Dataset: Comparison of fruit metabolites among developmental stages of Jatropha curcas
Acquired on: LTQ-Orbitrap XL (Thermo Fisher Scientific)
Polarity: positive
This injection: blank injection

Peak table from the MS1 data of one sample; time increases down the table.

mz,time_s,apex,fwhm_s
235.186,486,7.3e4,11
553.930,486,6.0e4,11
577.270,486,2.3e4,19
554.263,486,2.3e4,19
219.064,486,2.0e4,36
103.113,486,2.0e4,13
577.253,486,1.9e4,11
228.996,486,1.7e4,23
1133.742,486,1.7e4,28
157.999,488,2.2e4,11
220.039,488,2.0e4,28
205.026,488,2.0e4,15
535.603,488,1.6e4,17
810.376,488,1.5e4,24
415.950,490,3.0e4,23
577.146,490,2.0e4,11
216.159,490,1.8e4,15
1149.763,490,1.8e4,34
257.116,490,1.8e4,88
383.032,490,1.4e4,9
291.051,491,1.6e4,15
411.454,493,2.6e4,26
126.998,493,2.4e4,56
251.200,493,2.0e4,15
564.936,495,2.1e4,34
635.296,495,1.9e4,45
143.070,495,1.7e4,9
110.009,497,4.9e4,13
279.159,497,3.9e4,41
241.180,497,2.9e4,34
193.143,497,1.6e4,45
233.096,497,1.5e4,17
235.175,499,6.6e4,17
183.138,499,2.6e4,54
145.086,499,2.4e4,41
152.016,499,2.4e4,120
464.373,499,2.3e4,34
241.068,499,1.7e4,32
581.259,499,1.6e4,13
415.198,501,8.2e4,34
